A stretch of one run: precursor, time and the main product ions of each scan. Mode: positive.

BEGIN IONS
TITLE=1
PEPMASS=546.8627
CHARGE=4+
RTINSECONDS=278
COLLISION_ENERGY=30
546.867 100
334.729 48
585.375 33
202.107 29
507.001 23
284.686 22
412.274 22
485.293 21
668.441 19
521.842 18
476.317 17
868.546 17
507.334 16
284.188 16
668.090 15
667.925 15
1057.332 15
245.153 15
380.511 14
506.665 14
567.360 13
294.662 13
241.448 12
280.672 12
END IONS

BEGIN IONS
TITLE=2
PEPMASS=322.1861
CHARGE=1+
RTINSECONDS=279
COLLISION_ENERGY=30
317.980 100
113.060 96
116.088 90
133.825 85
53.053 84
END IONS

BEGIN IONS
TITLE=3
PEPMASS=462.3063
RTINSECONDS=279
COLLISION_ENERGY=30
88.112 100
95.085 43
134.169 39
118.973 38
130.922 34
75.938 33
166.036 32
END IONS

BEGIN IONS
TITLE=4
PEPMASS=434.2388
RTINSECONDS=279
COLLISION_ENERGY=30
88.112 100
59.061 63
216.250 35
288.707 34
82.890 33
END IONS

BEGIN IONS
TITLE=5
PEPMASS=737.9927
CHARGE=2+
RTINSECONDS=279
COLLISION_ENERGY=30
737.991 100
184.074 76
461.833 31
END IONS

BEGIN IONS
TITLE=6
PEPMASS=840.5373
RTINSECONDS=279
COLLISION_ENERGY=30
184.073 100
657.457 6
185.077 5
840.540 5
781.462 3
184.052 3
125.000 2
822.541 2
END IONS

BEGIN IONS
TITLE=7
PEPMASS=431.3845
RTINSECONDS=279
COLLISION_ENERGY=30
88.112 100
59.060 74
159.065 54
355.283 36
80.111 33
67.076 33
END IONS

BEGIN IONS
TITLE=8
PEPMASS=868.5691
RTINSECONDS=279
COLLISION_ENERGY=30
184.073 100
868.568 3
685.495 3
185.075 3
125.000 2
END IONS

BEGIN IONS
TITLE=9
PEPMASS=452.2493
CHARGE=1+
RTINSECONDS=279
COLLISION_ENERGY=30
67.699 100
88.112 94
89.060 88
53.315 88
182.484 84
352.643 84
149.538 83
89.646 82
117.054 82
169.426 82
151.694 78
100.352 77
END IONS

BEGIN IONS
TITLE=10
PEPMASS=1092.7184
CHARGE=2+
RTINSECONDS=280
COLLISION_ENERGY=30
1092.729 100
184.169 61
942.619 22
385.270 21
166.159 18
1719.114 16
285.181 16
1718.100 16
801.040 15
202.107 15
942.115 14
2002.234 14
901.585 12
1043.177 12
302.197 12
668.450 11
2001.274 11
1042.675 11
943.123 11
1435.912 11
367.259 10
759.496 10
1434.908 10
901.089 9
185.174 9
467.348 8
800.530 8
658.945 8
618.412 8
2003.251 8
284.186 7
1043.673 7
568.360 7
801.540 7
485.287 7
567.364 7
END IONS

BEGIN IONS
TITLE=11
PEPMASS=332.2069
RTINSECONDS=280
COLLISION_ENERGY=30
88.112 100
169.087 65
126.951 48
111.081 46
END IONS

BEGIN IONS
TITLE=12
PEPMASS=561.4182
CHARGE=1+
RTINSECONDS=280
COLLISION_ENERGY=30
88.112 100
104.983 4
386.246 3
97.065 3
300.076 3
END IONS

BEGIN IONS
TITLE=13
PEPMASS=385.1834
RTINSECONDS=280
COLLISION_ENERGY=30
367.226 100
339.232 73
311.163 32
184.073 18
325.218 17
97.065 17
283.170 15
69.925 12
52.044 12
END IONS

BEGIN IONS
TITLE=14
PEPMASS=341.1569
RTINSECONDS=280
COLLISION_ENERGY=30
341.154 100
99.044 81
58.624 70
148.106 70
114.827 70
145.660 68
63.625 64
END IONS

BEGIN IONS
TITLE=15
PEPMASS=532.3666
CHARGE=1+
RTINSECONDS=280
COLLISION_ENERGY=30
59.060 100
88.112 18
459.650 10
167.014 7
END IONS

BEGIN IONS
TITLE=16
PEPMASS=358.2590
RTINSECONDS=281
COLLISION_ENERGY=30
88.112 100
102.128 64
307.054 32
61.888 31
END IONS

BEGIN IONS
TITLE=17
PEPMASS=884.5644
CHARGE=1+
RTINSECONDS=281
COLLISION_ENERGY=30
119.085 100
184.073 84
689.242 45
767.291 41
807.322 40
649.211 32
571.165 18
729.275 14
377.055 10
611.196 8
455.103 4
495.134 4
531.130 3
337.023 3
629.321 2
315.112 2
375.137 2
END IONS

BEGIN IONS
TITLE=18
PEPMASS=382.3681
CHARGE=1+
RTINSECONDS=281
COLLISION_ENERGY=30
62.060 100
283.262 88
200.785 67
300.288 66
53.935 60
51.908 57
234.150 55
382.364 55
307.245 54
END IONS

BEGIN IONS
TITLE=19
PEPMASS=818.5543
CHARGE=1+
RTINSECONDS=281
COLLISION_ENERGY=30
184.073 100
86.096 3
125.000 2
818.548 2
185.076 2
END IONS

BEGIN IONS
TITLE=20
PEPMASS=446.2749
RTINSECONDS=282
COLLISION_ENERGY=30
88.112 100
102.127 30
66.046 29
267.274 26
END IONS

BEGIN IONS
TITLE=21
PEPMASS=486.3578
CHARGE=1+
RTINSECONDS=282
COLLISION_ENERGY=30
88.112 100
339.236 52
367.230 38
102.127 36
295.942 33
183.075 32
63.040 32
385.235 29
189.024 29
198.843 28
END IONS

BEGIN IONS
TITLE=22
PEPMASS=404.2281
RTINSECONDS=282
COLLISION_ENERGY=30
88.112 100
59.060 28
236.044 26
76.708 26
60.575 22
END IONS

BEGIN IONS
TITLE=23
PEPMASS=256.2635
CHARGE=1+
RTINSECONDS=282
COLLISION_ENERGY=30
256.264 100
147.219 12
109.702 11
110.059 11
72.847 11
65.409 11
END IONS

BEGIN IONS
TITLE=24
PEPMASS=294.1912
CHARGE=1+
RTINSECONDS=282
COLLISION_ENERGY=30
55.823 100
END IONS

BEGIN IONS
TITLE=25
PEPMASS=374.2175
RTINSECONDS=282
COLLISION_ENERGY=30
88.112 100
74.097 77
59.060 64
159.800 56
101.132 52
END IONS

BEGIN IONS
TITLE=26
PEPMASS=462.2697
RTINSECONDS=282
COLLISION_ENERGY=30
88.112 100
59.060 44
326.877 36
102.128 36
99.045 36
216.125 33
123.080 32
421.015 30
END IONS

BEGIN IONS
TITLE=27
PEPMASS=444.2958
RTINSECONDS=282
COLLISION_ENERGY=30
88.112 100
59.060 51
344.315 50
123.987 42
308.785 37
214.222 35
224.009 34
END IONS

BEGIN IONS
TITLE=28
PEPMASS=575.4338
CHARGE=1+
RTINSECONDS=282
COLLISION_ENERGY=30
102.128 100
72.929 37
134.893 37
434.177 36
65.043 35
END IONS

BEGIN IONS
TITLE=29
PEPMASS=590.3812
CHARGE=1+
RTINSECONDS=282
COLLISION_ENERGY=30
322.104 100
210.052 77
530.712 71
113.060 66
88.112 64
154.027 59
531.901 57
152.146 54
END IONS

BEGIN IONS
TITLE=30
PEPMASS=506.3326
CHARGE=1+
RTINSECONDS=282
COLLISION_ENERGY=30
88.112 100
99.044 34
291.339 29
64.894 26
END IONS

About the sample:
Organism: Caenorhabditis elegans
Instrument: Thermo Orbitrap ID-X Tribrid
Sample: method: positive mode lipidomics, C18; material: whole worms (day 1 adults); time: day 1 adult; genotype: osm-8(dr170) mutant; medium: NGM plates with OP50, 51 mM NaCl; sample source: C.Elegans tissue
Data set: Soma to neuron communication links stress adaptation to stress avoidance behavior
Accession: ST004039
